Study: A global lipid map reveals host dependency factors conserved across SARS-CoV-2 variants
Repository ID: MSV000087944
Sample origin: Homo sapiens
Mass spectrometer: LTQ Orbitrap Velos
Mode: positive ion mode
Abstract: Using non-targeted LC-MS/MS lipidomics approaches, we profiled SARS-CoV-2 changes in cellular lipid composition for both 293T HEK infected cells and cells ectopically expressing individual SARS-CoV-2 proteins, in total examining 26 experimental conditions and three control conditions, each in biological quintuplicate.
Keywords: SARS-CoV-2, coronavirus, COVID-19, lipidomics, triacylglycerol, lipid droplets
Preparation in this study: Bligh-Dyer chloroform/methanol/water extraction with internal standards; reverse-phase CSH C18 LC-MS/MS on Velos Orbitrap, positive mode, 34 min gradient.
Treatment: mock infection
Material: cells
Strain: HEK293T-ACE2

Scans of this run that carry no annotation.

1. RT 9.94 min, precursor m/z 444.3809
324.3582, 100 / 386.3733, 94 / 384.1333, 88 / 403.2518, 59 / 325.3364, 49 / 370.3362, 42 / 426.3341, 41 / 427.3856, 25 / 402.2116, 21 / 409.2190, 17 / 408.2744, 15 / 285.2806, 14 / 323.3445, 11 / 388.4372, 10 / 412.3709, 10 / 385.3454, 9 / 371.2582, 8 / 309.1254, 8

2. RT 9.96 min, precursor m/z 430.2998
395.2051, 100 / 394.2536, 22 / 413.4087, 11 / 370.2098, 11 / 342.1323, 7 / 412.4737, 7 / 344.3493, 6 / 283.3549, 6 / 343.0748, 6 / 393.1001, 5 / 348.9918, 5 / 216.1849, 4 / 311.3695, 4 / 159.0435, 3 / 296.3017, 2 / 297.2129, 2 / 325.2736, 2 / 257.2627, 2

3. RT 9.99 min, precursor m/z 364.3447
272.3059, 100 / 290.3016, 64 / 346.3645, 57 / 345.3839, 19 / 253.2782, 7 / 289.2133, 6 / 344.3512, 2 / 347.0156, 2

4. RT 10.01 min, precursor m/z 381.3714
364.4121, 100 / 346.3795, 28 / 345.3959, 5

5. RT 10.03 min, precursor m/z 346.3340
272.2411, 100 / 254.2375, 30 / 271.2538, 25 / 290.2325, 19 / 253.2541, 11 / 135.0403, 6 / 328.2804, 5 / 121.1017, 5 / 136.0534, 4 / 158.0988, 3 / 149.1588, 3 / 150.1635, 3 / 96.0932, 3 / 252.2920, 2 / 270.2285, 2 / 129.0082, 2 / 140.0903, 2

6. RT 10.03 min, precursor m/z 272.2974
254.2627, 100 / 253.2782, 12 / 135.0610, 11 / 121.0496, 8 / 149.1672, 5 / 172.1976, 3 / 123.1591, 3 / 230.1280, 3 / 150.1513, 3 / 163.1527, 3 / 98.0986, 2 / 157.1929, 2 / 136.0912, 2

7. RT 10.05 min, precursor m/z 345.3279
271.2442, 100 / 253.1945, 29 / 270.2571, 22 / 289.2359, 21 / 252.2208, 10 / 327.2769, 7 / 135.0550, 5 / 121.0534, 4 / 97.1362, 3 / 136.0111, 3 / 96.0747, 3 / 95.1319, 3 / 171.1899, 3 / 156.1807, 3 / 326.2874, 2 / 112.1178, 2 / 110.0636, 2 / 149.1300, 2

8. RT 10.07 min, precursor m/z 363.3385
271.2281, 100 / 289.2477, 69 / 345.3126, 62 / 270.2725, 23 / 253.3075, 20 / 344.2895, 16 / 247.0758, 12 / 99.0725, 7 / 288.3408, 6 / 149.0223, 3 / 265.1279, 2

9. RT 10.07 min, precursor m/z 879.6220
402.2918, 100 / 328.2547, 87 / 346.2653, 46 / 516.2840, 32 / 401.2855, 3 / 327.2480, 3

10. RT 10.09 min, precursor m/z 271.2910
253.2838, 100 / 252.1936, 17 / 229.2566, 14 / 135.0394, 6 / 121.1602, 6 / 149.0832, 4 / 150.1172, 4 / 111.1048, 4 / 157.0900, 4 / 136.0968, 4 / 123.1402, 4 / 97.1084, 3 / 155.1307, 2 / 168.1619, 2 / 225.9436, 2 / 165.0598, 2 / 137.1470, 2

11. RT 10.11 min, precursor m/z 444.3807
386.3265, 100 / 370.1985, 49 / 325.3183, 31 / 426.1219, 21 / 324.3705, 19 / 427.3175, 18 / 384.3471, 9 / 311.2868, 9 / 276.3022, 8 / 434.8891, 8 / 408.3785, 6 / 403.0638, 5 / 370.9629, 5 / 322.2577, 5 / 374.0763, 5 / 326.1649, 4 / 257.2172, 4 / 409.2855, 4

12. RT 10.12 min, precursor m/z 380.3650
363.4119, 100 / 362.3121, 32 / 334.2635, 8 / 288.3034, 6 / 322.9260, 5 / 292.2762, 4 / 222.1301, 4 / 220.2012, 3 / 339.3329, 3 / 266.2171, 3 / 321.6813, 3 / 306.1839, 3 / 344.2975, 3 / 310.3253, 3 / 317.2114, 3 / 324.2608, 3 / 177.1772, 2 / 283.1662, 2

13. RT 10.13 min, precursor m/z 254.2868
135.1486, 100 / 121.0709, 81 / 149.1036, 36 / 136.1274, 23 / 122.1563, 23 / 237.2041, 19 / 163.1036, 18 / 212.1140, 17 / 137.1657, 16 / 164.1687, 12 / 213.0473, 12 / 194.0605, 12 / 226.2455, 9 / 150.1738, 9 / 123.0520, 7 / 209.2100, 6 / 138.1177, 6 / 168.1142, 5

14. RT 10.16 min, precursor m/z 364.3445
273.2736, 100 / 291.2449, 71 / 347.3126, 63 / 272.2776, 35 / 346.1707, 22 / 255.2454, 20 / 290.3064, 20 / 254.2870, 7 / 271.3387, 6 / 253.2851, 5

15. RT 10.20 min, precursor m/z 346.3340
272.2405, 100 / 271.2823, 21 / 290.2264, 20 / 328.3770, 9 / 135.1378, 6 / 121.0178, 5 / 314.3199, 5 / 149.1848, 3 / 95.0774, 3 / 252.1832, 3 / 272.8810, 2 / 172.1790, 2 / 129.0548, 2 / 217.1039, 2 / 196.0923, 2 / 96.0850, 2 / 170.1802, 2 / 99.1086, 2

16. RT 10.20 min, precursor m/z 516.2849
328.2549, 100 / 346.2657, 54 / 402.2916, 49 / 516.2805, 5

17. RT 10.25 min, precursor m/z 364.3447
272.2668, 100 / 290.2709, 65 / 346.3228, 54 / 271.2932, 25 / 254.2607, 18 / 345.3912, 16 / 253.2870, 8 / 270.3157, 4 / 248.1506, 3 / 247.2563, 3 / 99.1237, 3

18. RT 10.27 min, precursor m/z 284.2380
284.2403, 100 / 102.0912, 1 / 267.1321, 1

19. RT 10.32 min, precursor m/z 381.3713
364.2970, 100 / 363.2227, 99 / 346.3637, 44 / 336.1176, 19 / 311.1983, 17 / 292.2212, 14 / 314.1234, 12 / 307.2604, 11 / 345.2249, 10 / 340.0967, 9 / 297.2014, 9 / 323.0575, 9 / 223.2332, 9 / 159.1160, 8 / 289.2177, 8 / 255.2242, 8 / 309.1397, 8 / 131.0785, 8

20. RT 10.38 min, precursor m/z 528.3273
225.0836, 100 / 301.1093, 67 / 131.0043, 63 / 433.2169, 14 / 197.0502, 14 / 405.1783, 11 / 147.0198, 9 / 303.0938, 7 / 209.0589, 6 / 329.2422, 4 / 120.9506, 3 / 235.0744, 3 / 207.1547, 2

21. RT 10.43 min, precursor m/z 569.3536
552.4623, 100 / 551.2277, 96 / 511.3605, 85 / 508.5672, 40 / 560.5226, 38 / 509.3972, 25 / 506.4137, 22 / 303.3334, 15 / 533.5707, 15 / 285.0969, 15 / 433.1196, 14 / 271.2608, 13 / 463.2763, 13 / 525.1452, 12 / 261.2499, 12 / 343.2409, 11 / 439.2560, 11 / 299.2861, 11

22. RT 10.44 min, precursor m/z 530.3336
226.1060, 100 / 130.9859, 69 / 225.1060, 59 / 302.1191, 54 / 132.0372, 44 / 227.1024, 41 / 303.1430, 39 / 301.1422, 20 / 435.2858, 17 / 407.3298, 11 / 147.0223, 11 / 198.1161, 9 / 197.0693, 8 / 148.0911, 8 / 133.0707, 8 / 434.2473, 6 / 406.1943, 5 / 512.5812, 5

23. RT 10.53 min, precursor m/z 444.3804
403.1648, 100 / 324.3881, 66 / 384.1502, 64 / 325.2657, 25 / 402.3556, 11 / 385.0304, 10 / 386.3218, 9 / 426.3983, 8 / 425.2938, 6 / 427.2927, 5 / 176.9075, 5 / 403.7799, 4 / 257.2771, 3 / 285.1394, 3 / 283.1665, 2 / 361.2934, 2 / 422.3397, 2

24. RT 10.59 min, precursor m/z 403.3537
343.1270, 100 / 359.1488, 64 / 383.3362, 18 / 385.3118, 18 / 165.0183, 10 / 343.9453, 9 / 329.2143, 9 / 99.0197, 9 / 361.2465, 7 / 263.2013, 7 / 185.2218, 3 / 264.2077, 3 / 367.1517, 3 / 283.0970, 2 / 371.2994, 2 / 377.2393, 2 / 347.1359, 2 / 257.2654, 2

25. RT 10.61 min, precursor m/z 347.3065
285.2238, 100 / 283.2112, 22 / 284.2177, 20 / 329.2620, 2 / 272.0989, 2

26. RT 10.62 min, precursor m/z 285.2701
285.2703, 100 / 284.2671, 94 / 284.2391, 15 / 284.2938, 6 / 285.2961, 6 / 285.2424, 5 / 284.3282, 1 / 285.2235, 1 / 285.0738, 1

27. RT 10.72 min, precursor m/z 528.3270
131.0070, 100 / 225.0700, 85 / 301.1224, 77 / 405.2243, 54 / 197.0564, 41 / 209.0571, 19 / 207.0871, 13 / 329.2558, 11 / 251.1011, 10 / 121.0681, 9 / 303.0907, 7 / 235.1785, 7 / 467.3270, 6 / 433.3231, 5 / 355.2401, 5 / 147.0353, 5 / 287.1422, 4 / 223.0878, 4

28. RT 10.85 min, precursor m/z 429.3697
393.3453, 100 / 411.4183, 41 / 409.3155, 37 / 368.9976, 28 / 383.3882, 18 / 165.0457, 16 / 371.1884, 15 / 369.8385, 12 / 311.3190, 11 / 387.4778, 11 / 340.9956, 10 / 373.2011, 9 / 309.2424, 8 / 388.3061, 7 / 293.0483, 7 / 310.2775, 6 / 308.1150, 6 / 394.3325, 6

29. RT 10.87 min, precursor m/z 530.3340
131.0215, 100 / 132.0032, 72 / 407.2983, 57 / 302.1658, 56 / 303.1801, 47 / 226.1394, 46 / 225.0984, 39 / 198.0569, 37 / 197.0811, 34 / 406.2175, 32 / 301.2057, 20 / 227.1570, 18 / 199.1825, 17 / 208.2050, 13 / 436.3529, 12 / 210.0699, 12 / 207.1440, 12 / 512.4068, 9

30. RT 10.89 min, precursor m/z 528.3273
131.0244, 100 / 301.1439, 81 / 225.0876, 59 / 405.2362, 54 / 197.0677, 51 / 209.0983, 20 / 251.0969, 17 / 207.1038, 16 / 329.1879, 11 / 121.0611, 10 / 303.2156, 8 / 287.1615, 5 / 147.1009, 3 / 223.1331, 3 / 433.2991, 3 / 519.6060, 2 / 327.2632, 2 / 235.1740, 2

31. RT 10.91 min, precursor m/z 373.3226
311.2633, 100 / 267.2323, 43 / 285.2317, 42 / 266.2473, 20 / 310.2833, 19 / 284.2530, 17 / 309.2701, 14 / 265.2263, 12 / 249.3007, 9 / 283.2951, 8 / 247.3007, 3 / 206.1688, 3 / 355.3813, 3 / 215.2555, 2 / 315.1181, 2 / 327.3372, 2

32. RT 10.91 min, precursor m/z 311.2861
311.2865, 100 / 149.8743, 1 / 216.9530, 1 / 161.0986, 1 / 201.8531, 1 / 105.1073, 1 / 92.0937, 1

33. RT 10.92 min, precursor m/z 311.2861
293.2641, 100 / 275.2088, 32 / 249.2631, 31 / 111.1479, 26 / 176.1604, 18 / 248.1313, 17 / 247.2067, 16 / 123.1095, 16 / 294.2981, 15 / 252.9900, 15 / 149.1451, 15 / 255.0959, 13 / 191.0933, 12 / 122.1467, 12 / 108.9922, 12 / 171.1891, 12 / 177.1475, 11 / 195.1399, 11

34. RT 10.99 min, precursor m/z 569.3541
552.4969, 100 / 510.7305, 17 / 527.4194, 11 / 329.3461, 10 / 455.2097, 8 / 511.3702, 8 / 551.1440, 8 / 508.5720, 7 / 509.4981, 7 / 495.5001, 6 / 472.2054, 5 / 403.2710, 5 / 424.9755, 4 / 432.9672, 4 / 167.0920, 4 / 372.1601, 4 / 534.1680, 4 / 219.9998, 4

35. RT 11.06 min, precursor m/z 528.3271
131.0201, 100 / 405.1626, 73 / 301.1018, 65 / 225.0850, 62 / 251.0459, 49 / 197.0358, 44 / 209.0481, 43 / 329.1666, 16 / 207.0473, 14 / 355.2057, 10 / 223.0267, 9 / 120.9720, 7 / 287.0683, 6 / 303.0715, 5 / 327.1179, 5 / 433.2379, 4 / 235.1226, 4

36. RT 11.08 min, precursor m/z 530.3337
130.9941, 100 / 132.0011, 66 / 226.1114, 55 / 407.2515, 52 / 302.1537, 49 / 252.1484, 37 / 406.2775, 36 / 210.1004, 32 / 225.0968, 32 / 251.1766, 29 / 197.0761, 24 / 303.1351, 24 / 253.1555, 23 / 209.1289, 22 / 198.1477, 22 / 227.1063, 20 / 301.1545, 16 / 331.2321, 13

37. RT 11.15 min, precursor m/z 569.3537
510.2543, 100 / 551.5306, 85 / 511.2393, 67 / 552.3992, 38 / 487.3811, 37 / 455.3856, 32 / 475.2756, 26 / 296.2689, 26 / 503.2814, 25 / 507.5135, 23 / 500.3866, 22 / 506.5277, 22 / 404.2343, 20 / 411.2596, 17 / 495.3348, 17 / 402.7608, 17 / 357.0887, 15 / 425.4047, 14

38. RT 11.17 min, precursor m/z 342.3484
139.8420, 100 / 125.1024, 89 / 149.9957, 79 / 152.9063, 76 / 105.0464, 73

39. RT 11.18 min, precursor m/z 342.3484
325.2695, 100 / 324.3156, 90 / 285.0508, 76 / 284.0420, 47 / 213.0472, 28 / 333.2485, 28 / 282.1989, 25 / 300.8206, 25 / 300.1311, 24 / 211.1479, 24 / 230.1430, 23 / 312.1693, 22 / 268.1752, 19 / 313.9839, 17 / 161.0515, 15 / 257.0013, 14 / 250.2918, 14 / 206.1348, 12

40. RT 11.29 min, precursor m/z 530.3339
130.9872, 100 / 131.9860, 75 / 302.1754, 49 / 407.1694, 49 / 303.1008, 46 / 226.1393, 41 / 252.1653, 40 / 198.0378, 33 / 225.0385, 32 / 406.1219, 30 / 253.1233, 25 / 197.0157, 25 / 301.1721, 22 / 251.0785, 22 / 132.9989, 17 / 227.1353, 16 / 208.0215, 14 / 330.2336, 12

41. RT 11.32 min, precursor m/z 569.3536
296.2131, 100 / 295.2102, 78 / 399.2971, 14 / 402.2784, 9 / 315.9449, 8 / 340.2409, 8 / 269.2468, 8 / 520.6963, 7 / 443.8253, 7 / 232.2561, 7 / 109.0804, 7 / 268.0404, 7 / 368.7970, 7 / 231.7539, 7 / 424.1800, 7 / 501.0916, 7 / 276.0674, 7 / 380.4569, 6

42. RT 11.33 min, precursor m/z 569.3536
402.2425, 100 / 401.2099, 43 / 295.1515, 13 / 296.1537, 13 / 455.1895, 8 / 551.2101, 3 / 340.2530, 3 / 511.0767, 3 / 339.2578, 3 / 432.9817, 3 / 552.0410, 2 / 402.9579, 2 / 298.2248, 2

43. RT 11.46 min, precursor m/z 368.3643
350.3011, 100 / 351.3352, 62 / 269.2281, 42 / 273.8352, 24 / 206.1068, 18 / 308.2829, 18 / 336.3273, 17 / 326.2763, 14 / 310.2202, 14 / 241.2772, 14 / 212.1602, 14 / 309.2523, 13 / 312.2721, 13 / 334.1917, 13 / 230.1110, 13 / 264.1228, 12 / 298.3131, 12 / 144.0176, 12

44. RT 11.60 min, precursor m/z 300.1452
300.1455, 100 / 251.8162, 1 / 127.1571, 1 / 159.0078, 1 / 179.1018, 1 / 144.8396, 1

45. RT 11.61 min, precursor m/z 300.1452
283.2896, 100 / 282.2554, 54 / 198.9698, 14 / 243.2927, 14 / 265.2899, 13 / 239.2639, 13 / 254.2549, 13 / 241.0159, 8 / 211.2657, 7 / 258.1666, 6 / 253.2845, 6 / 171.0999, 5 / 281.1446, 5 / 117.0156, 5 / 200.0085, 4 / 244.2087, 4 / 100.1042, 4 / 268.3312, 4

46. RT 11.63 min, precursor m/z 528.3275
235.0759, 100 / 131.0031, 22 / 117.0723, 14 / 511.3043, 7 / 311.2243, 3 / 225.1042, 2 / 519.8635, 2 / 129.0742, 2 / 301.1923, 2 / 510.2543, 2 / 199.0369, 2

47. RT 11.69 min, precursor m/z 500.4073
482.5835, 100 / 483.3286, 42 / 407.0328, 38 / 442.3836, 32 / 441.2182, 32 / 325.0480, 26 / 333.2480, 18 / 404.2509, 16 / 240.1248, 15 / 432.1948, 14 / 332.3634, 14 / 303.2885, 14 / 491.9082, 12 / 472.2104, 12 / 443.4931, 11 / 283.2211, 11 / 412.2849, 10 / 222.2581, 10

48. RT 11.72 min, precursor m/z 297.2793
279.1908, 100 / 280.1985, 37 / 233.2587, 12 / 241.1497, 12 / 251.2501, 12 / 262.1510, 8 / 149.1796, 7 / 209.1786, 6 / 237.1957, 5 / 199.1276, 5 / 177.2181, 5 / 145.1253, 4 / 261.2840, 4 / 121.0405, 4 / 173.1254, 4 / 127.0449, 4 / 269.0797, 4 / 185.0905, 4

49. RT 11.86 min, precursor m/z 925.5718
227.2011, 100 / 228.2041, 38 / 199.1694, 10 / 754.2766, 7 / 255.2318, 7 / 306.7134, 5 / 125.8584, 5 / 258.1911, 5 / 472.2264, 4 / 459.3214, 4 / 136.9765, 4 / 646.5636, 4 / 128.1648, 4

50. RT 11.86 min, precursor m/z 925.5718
227.1087, 100 / 228.0868, 15 / 541.3467, 14 / 907.6410, 12 / 893.6319, 6 / 255.2300, 5 / 915.0557, 5 / 898.9095, 5 / 665.4734, 4 / 487.4321, 4 / 908.5855, 4 / 925.5792, 4 / 256.2027, 4 / 532.3163, 3 / 386.3835, 3 / 531.3143, 3 / 522.1197, 3 / 359.2214, 3

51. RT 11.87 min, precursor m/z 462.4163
368.2649, 100 / 366.2686, 70 / 348.2595, 58 / 369.2690, 9 / 106.1219, 5 / 193.1654, 5 / 152.1341, 5 / 234.1739, 4 / 367.2707, 4 / 242.2318, 4 / 238.1435, 4 / 97.0787, 4

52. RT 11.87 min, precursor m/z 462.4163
445.3764, 100 / 368.2457, 89 / 369.2370, 14 / 348.2744, 8 / 444.4171, 6 / 453.3882, 3 / 446.3326, 2 / 420.7992, 2

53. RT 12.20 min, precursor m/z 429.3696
341.1082, 100 / 411.2888, 99 / 397.3630, 29 / 370.0570, 27 / 396.2270, 25 / 369.3906, 22 / 262.0493, 21 / 319.1288, 20 / 297.1812, 17 / 412.3860, 16 / 342.0755, 16 / 371.8130, 15 / 345.2341, 15 / 165.0438, 14 / 387.4362, 12 / 359.3717, 11 / 117.1141, 10 / 163.0150, 9

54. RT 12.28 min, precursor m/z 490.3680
472.5355, 100 / 432.2858, 79 / 322.3405, 62 / 323.2035, 58 / 430.3955, 55 / 471.7777, 39 / 473.4243, 36 / 431.4576, 35 / 408.0974, 32 / 415.8109, 30 / 360.1221, 23 / 418.4502, 20 / 377.3322, 20 / 455.4415, 19 / 479.2243, 17 / 384.3806, 15 / 353.9821, 15 / 368.3962, 15

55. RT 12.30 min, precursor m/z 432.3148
415.1607, 100 / 132.0861, 26 / 373.9266, 24 / 311.2070, 18 / 393.2771, 12 / 391.1023, 9 / 321.0052, 8 / 376.3211, 7 / 369.3008, 7 / 347.1787, 7 / 413.9077, 7 / 313.3075, 6 / 322.7809, 6 / 366.3261, 5 / 282.1935, 5 / 404.4196, 5 / 356.3864, 5 / 269.2748, 4

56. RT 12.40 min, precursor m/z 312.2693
294.3266, 100 / 295.2942, 74 / 276.2891, 38 / 266.2113, 36 / 277.2502, 34 / 183.1593, 28 / 213.0204, 17 / 288.9386, 13 / 253.0909, 12 / 218.2307, 10 / 280.2086, 9 / 145.1411, 9 / 140.0925, 9 / 252.1042, 9 / 188.1891, 8 / 230.1530, 7 / 217.1458, 7 / 200.1582, 6

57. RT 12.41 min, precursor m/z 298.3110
298.3115, 100 / 298.2545, 26 / 298.1598, 1 / 298.2896, 1 / 297.2422, 1 / 298.2274, 1

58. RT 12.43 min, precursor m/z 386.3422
368.3227, 100 / 369.2343, 78 / 304.2604, 77 / 328.3466, 30 / 326.7097, 27 / 316.2533, 21 / 314.1958, 19 / 202.1609, 19 / 305.2304, 18 / 142.1831, 18 / 344.2240, 18 / 91.1141, 17 / 261.0931, 17 / 303.1876, 17 / 252.2286, 17 / 250.8961, 16 / 119.0949, 15 / 105.0708, 15

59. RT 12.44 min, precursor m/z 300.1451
283.2223, 100 / 282.2833, 47 / 272.2496, 22 / 159.0845, 20 / 241.1632, 18 / 258.2726, 17 / 221.1841, 16 / 226.0409, 14 / 281.2986, 13 / 156.1244, 12 / 128.1087, 10 / 251.9987, 9 / 201.0520, 9 / 258.9586, 8 / 161.1388, 7 / 217.1895, 6 / 242.1918, 6 / 167.2143, 5

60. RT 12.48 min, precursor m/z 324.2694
307.1760, 100 / 306.1818, 96 / 282.2448, 52 / 268.3058, 47 / 265.0495, 42 / 278.2730, 38 / 196.0769, 24 / 230.9526, 23 / 280.2581, 19 / 195.1658, 19 / 288.9495, 19 / 237.2165, 18 / 294.2444, 16 / 293.2586, 15 / 295.8783, 15 / 132.9440, 11 / 279.0894, 9 / 129.0456, 9

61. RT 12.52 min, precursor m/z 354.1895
175.1500, 100 / 103.0534, 91 / 336.2622, 88 / 337.2496, 72 / 181.1343, 66 / 228.1275, 44 / 296.1499, 41 / 294.1596, 40 / 260.0787, 32 / 238.1246, 31 / 162.1241, 28 / 279.2427, 26 / 196.1555, 25 / 116.0229, 25 / 248.7237, 24 / 335.3770, 23 / 211.2672, 23 / 255.1677, 23

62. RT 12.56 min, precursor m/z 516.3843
473.4204, 100 / 498.4419, 47 / 499.3202, 40 / 327.3069, 15 / 383.2490, 14 / 481.0606, 14 / 373.2766, 14 / 458.3065, 13 / 431.0503, 10 / 348.3749, 10 / 402.2701, 10 / 196.1012, 9 / 457.2505, 9 / 470.3787, 8 / 424.4266, 8 / 390.2425, 8 / 497.5292, 8 / 368.2442, 7

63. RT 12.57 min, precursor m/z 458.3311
132.0535, 100 / 414.3782, 62 / 441.3539, 55 / 309.2306, 32 / 440.2406, 22 / 292.1706, 18 / 332.1341, 17 / 399.0643, 16 / 402.4078, 12 / 315.3447, 12 / 352.3561, 11 / 401.3762, 10 / 291.2202, 8 / 230.1119, 8 / 358.3555, 7 / 354.3742, 7 / 310.2528, 7 / 449.2760, 6

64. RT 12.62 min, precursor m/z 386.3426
368.1249, 100 / 369.3806, 56 / 259.2803, 44 / 304.2204, 40 / 328.2505, 26 / 326.1739, 25 / 163.1765, 22 / 315.2102, 18 / 177.1384, 17 / 151.1137, 16 / 137.0851, 16 / 135.1367, 16 / 239.3017, 15 / 305.1538, 14 / 313.2290, 12 / 286.2638, 12 / 329.1485, 12 / 128.9976, 11

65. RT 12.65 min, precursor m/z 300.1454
300.1459, 100 / 120.0572, 1 / 217.9332, 1 / 248.8509, 1 / 137.1544, 1 / 244.1886, 1

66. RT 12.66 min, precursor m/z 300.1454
283.2305, 100 / 265.2087, 28 / 282.2936, 27 / 258.2504, 11 / 254.2216, 10 / 123.0841, 10 / 242.1486, 10 / 227.0842, 9 / 226.2565, 8 / 216.0258, 7 / 240.9616, 6 / 253.1287, 6 / 110.1402, 6 / 264.2882, 6 / 204.1240, 5 / 141.0627, 5 / 137.1596, 4 / 268.2336, 4

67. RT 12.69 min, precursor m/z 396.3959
378.3741, 100 / 379.4591, 92 / 337.9894, 34 / 387.8029, 31 / 187.0028, 23 / 271.2572, 22 / 336.3374, 21 / 234.1815, 18 / 374.1589, 16 / 310.9597, 16 / 326.3630, 15 / 373.0965, 13 / 298.2276, 12 / 253.3149, 12 / 275.1942, 12 / 348.6984, 11 / 263.2150, 11 / 362.3752, 10

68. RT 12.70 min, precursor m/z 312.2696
312.2698, 100 / 312.3263, 38 / 312.3628, 27 / 312.1777, 4 / 311.2590, 3 / 311.3134, 1 / 312.0840, 1

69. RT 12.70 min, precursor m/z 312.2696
295.3167, 100 / 294.3510, 72 / 256.1512, 30 / 270.3407, 25 / 200.0587, 19 / 267.3072, 19 / 284.1821, 16 / 214.0833, 14 / 252.2027, 14 / 151.1846, 14 / 266.2680, 13 / 269.3366, 11 / 182.2041, 11 / 168.0814, 11 / 277.3071, 11 / 276.3445, 10 / 173.1566, 9 / 270.9931, 8

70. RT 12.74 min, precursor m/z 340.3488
340.3495, 100 / 257.2679, 81 / 256.2645, 28 / 258.2709, 14

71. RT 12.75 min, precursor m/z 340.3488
257.2341, 100 / 256.2263, 35 / 258.2054, 8

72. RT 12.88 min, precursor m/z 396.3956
158.0855, 100 / 378.2899, 11 / 336.7397, 5 / 379.3714, 5 / 313.2611, 4 / 355.0278, 4 / 368.3633, 4 / 350.3436, 3 / 245.2110, 3 / 259.9492, 3 / 298.1544, 3 / 303.0120, 3 / 140.0137, 3 / 265.1035, 3 / 190.1758, 2 / 283.0551, 2 / 216.2341, 2 / 240.1540, 2

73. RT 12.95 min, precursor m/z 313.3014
313.3020, 100 / 312.2993, 22 / 312.2689, 16 / 313.2732, 10 / 312.3247, 1 / 313.3666, 1 / 312.3651, 1 / 313.3570, 1 / 313.0951, 1

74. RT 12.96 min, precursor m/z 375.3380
313.3018, 100 / 311.2946, 22 / 231.1908, 20 / 365.7315, 14 / 215.0216, 13 / 206.1907, 13 / 97.8780, 13 / 315.8101, 13 / 278.9370, 12 / 172.7872, 12 / 287.7528, 12 / 250.0483, 12
